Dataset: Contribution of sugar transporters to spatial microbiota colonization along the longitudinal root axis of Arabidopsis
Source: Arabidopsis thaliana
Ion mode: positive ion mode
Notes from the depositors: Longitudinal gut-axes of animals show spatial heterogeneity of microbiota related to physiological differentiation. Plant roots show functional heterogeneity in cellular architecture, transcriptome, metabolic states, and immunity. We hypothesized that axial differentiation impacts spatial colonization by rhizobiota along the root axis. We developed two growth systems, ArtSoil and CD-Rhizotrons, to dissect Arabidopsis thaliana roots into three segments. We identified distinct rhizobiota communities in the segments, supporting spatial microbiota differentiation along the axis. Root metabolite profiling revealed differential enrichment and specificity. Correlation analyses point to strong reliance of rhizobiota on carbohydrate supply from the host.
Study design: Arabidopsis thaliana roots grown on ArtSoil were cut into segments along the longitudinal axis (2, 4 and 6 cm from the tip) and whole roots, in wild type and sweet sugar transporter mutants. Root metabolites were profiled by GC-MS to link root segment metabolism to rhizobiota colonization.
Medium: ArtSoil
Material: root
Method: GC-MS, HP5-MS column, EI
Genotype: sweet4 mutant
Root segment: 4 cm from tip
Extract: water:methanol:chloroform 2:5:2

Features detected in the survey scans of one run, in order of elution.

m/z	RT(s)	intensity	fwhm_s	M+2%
93.0	778	1.4e3	5	-
160.1	778	9.1e3	2	-
189.0	778	5.5e3	2	-
123.1	778	4.3e3	2	-
137.1	778	3.9e3	2	-
180.1	778	3.0e3	2	-
84.0	778	2.6e3	2	-
81.0	778	2.5e3	3	-
125.1	778	1.6e3	2	-
305.0	778	1.6e3	2	-
124.0	778	1.5e3	2	-
306.0	778	1.4e3	2	-
204.0	778	2.0e3	3	-
138.1	778	2.0e3	2	-
190.0	778	1.7e3	3	-
293.1	778	1.6e3	2	-
102.0	778	1.3e3	4	-
191.0	779	2.2e3	3	-
232.0	779	1.3e3	2	-
245.0	779	1.8e3	3	-
345.1	779	7.6e3	2	20
255.1	779	7.0e3	1	-
309.1	779	4.0e3	2	12
360.1	779	2.3e3	1	19
257.1	779	2.1e3	2	-
330.0	779	1.4e3	1	-
307.1	780	1.9e3	2	-
319.1	780	1.9e3	2	-
114.1	781	6.0e3	2	-
113.1	781	8.3e3	2	-
86.0	781	3.7e3	2	-
84.1	781	3.0e3	2	-
267.0	781	2.0e3	2	-
224.0	781	1.6e3	2	-
112.0	781	1.4e3	2	-
98.0	781	2.9e3	2	-
139.0	781	1.8e3	2	-
236.0	781	1.6e3	1	-
101.0	782	3.9e3	2	-
272.1	782	1.9e3	2	-
177.0	782	1.5e3	2	-
273.0	782	1.4e3	2	-
142.0	782	2.3e3	2	-
203.0	782	1.5e3	2	-
119.0	782	1.4e3	7	-
129.0	782	1.1e4	2	-
189.0	782	1.1e4	1	-
103.0	782	8.9e3	2	-
133.0	782	7.0e3	2	-
117.0	782	5.7e3	2	-
243.1	782	4.9e3	2	-
143.0	782	4.9e3	2	-
161.0	782	3.4e3	2	28
155.0	782	2.9e3	2	-
116.0	782	2.8e3	2	-
317.1	782	2.4e3	1	-
245.0	782	1.7e3	2	-
145.0	782	1.6e3	2	-
169.0	782	1.5e3	2	-
231.0	782	1.3e3	2	-
190.0	782	2.7e3	2	-
171.0	782	2.3e3	2	-
81.0	782	2.2e3	2	-
244.0	782	1.9e3	2	-
332.0	782	1.7e3	2	-
183.0	782	1.5e3	2	-
305.1	782	1.4e3	1	-
159.0	782	1.3e3	1	-
260.1	783	2.4e3	2	-
242.1	784	5.1e3	2	-
70.0	784	2.4e3	5	-
281.0	784	3.1e3	2	-
295.1	784	4.1e3	2	17
341.0	784	1.7e3	2	-
221.1	785	9.9e3	2	16
207.0	785	5.3e3	2	-
369.1	785	2.2e3	1	28
319.0	785	1.6e3	2	-
208.0	785	1.4e3	3	-
191.0	785	3.6e3	2	-
217.1	786	4.9e3	2	-
157.0	786	2.2e3	5	-
197.1	788	6.9e3	3	-
212.1	788	3.6e3	6	-
169.0	788	1.3e3	3	-
285.2	790	1.3e3	2	-
416.2	791	4.4e3	2	28
313.0	791	2.3e3	1	-
430.2	792	2.3e3	2	-
299.0	794	2.8e3	2	-
304.1	795	2.5e3	2	-
126.0	795	6.8e3	2	-
216.1	795	6.6e3	2	-
132.0	795	3.9e3	2	-
100.0	795	3.3e3	3	-
344.1	795	3.3e3	1	-
113.0	795	3.2e3	2	-
115.0	795	3.2e3	3	-
163.0	795	2.6e3	2	-
150.0	795	2.4e3	3	-
329.1	795	2.1e3	2	-
202.1	795	2.1e3	2	-
271.1	795	1.7e3	2	-
114.0	795	1.6e3	2	-
81.0	795	1.6e3	3	-
111.9	795	1.5e3	2	-
173.0	795	1.4e3	2	-
190.1	795	1.1e4	2	-
229.1	795	1.1e4	2	-
130.0	795	9.8e3	2	-
318.2	795	6.9e3	2	-
306.1	795	5.7e3	2	-
89.0	795	4.3e3	2	-
305.1	795	4.1e3	2	-
188.1	795	3.8e3	2	-
143.0	795	3.3e3	2	-
102.1	795	3.1e3	3	-
211.0	795	2.9e3	1	-
135.0	795	2.7e3	2	-
139.0	795	2.6e3	2	-
177.0	795	2.4e3	2	-
145.0	795	2.4e3	2	-
345.1	795	2.2e3	2	-
172.0	795	2.1e3	3	-
160.0	795	1.9e3	3	-
142.0	795	1.9e3	2	-
215.0	795	1.7e3	2	-
170.0	795	1.6e3	2	-
214.1	795	1.6e3	2	-
419.1	795	1.4e3	2	-
255.0	795	1.4e3	2	-
157.0	796	1.2e4	2	16
101.0	796	7.7e3	2	-
291.1	796	5.4e3	2	22
175.0	796	5.2e3	2	-
422.2	796	5.1e3	2	25
116.0	796	5.1e3	2	-
72.1	796	5.0e3	2	-
230.1	796	3.6e3	2	-
301.1	796	2.7e3	1	-
395.2	796	2.6e3	2	-
187.0	796	2.5e3	2	-
161.0	796	2.3e3	2	-
231.1	796	2.2e3	2	-
154.0	796	2.2e3	2	-
201.0	796	1.6e3	2	-
200.0	796	1.6e3	2	-
242.0	796	1.4e3	2	-
88.0	796	1.4e3	2	-
176.0	796	1.3e3	3	-
346.1	796	1.3e3	2	-
153.0	796	1.3e3	3	-
99.0	796	1.3e3	3	-
171.0	796	5.6e3	2	-
174.1	797	3.7e3	2	-
188.0	798	2.6e3	2	-
257.1	798	3.1e3	2	-
217.1	801	4.4e3	2	-
271.2	802	2.6e3	2	-
295.0	803	2.4e3	2	13
229.0	805	2.0e3	2	-
206.0	805	1.4e3	2	-
205.1	805	5.5e3	2	-
228.0	805	1.5e3	2	-
217.1	805	5.4e3	3	18
394.1	805	1.5e3	2	-
189.0	805	1.4e3	3	-
116.0	806	1.0e4	2	-
103.0	806	6.8e3	3	-
87.0	806	2.3e3	3	-
88.0	806	1.6e3	2	-
161.1	806	4.7e3	2	-
101.0	806	3.5e3	2	-
145.0	806	1.4e3	2	-
267.0	807	1.4e3	3	-
297.0	808	1.3e3	2	-
259.1	809	6.4e3	2	10
349.2	809	4.7e3	2	23
231.1	809	3.9e3	3	-
173.0	809	1.9e3	4	-
187.0	810	1.5e3	3	-
171.0	810	8.7e3	2	-
188.0	810	1.4e3	2	-
243.1	810	7.5e3	2	-
186.0	810	3.0e3	2	-
294.1	811	1.9e3	2	-
322.1	811	1.5e3	2	-
103.0	811	1.1e4	3	-
307.1	811	6.4e3	2	17
319.1	811	5.7e3	2	18
293.1	811	5.1e3	2	-
430.1	811	1.6e3	2	-
117.0	811	6.9e3	6	-
394.2	811	6.2e3	2	23
189.1	811	5.7e3	2	-
305.1	811	2.9e3	2	-
393.1	811	2.2e3	2	-
306.1	811	2.1e3	2	-
277.1	811	1.8e3	2	-
511.2	811	1.8e3	2	-
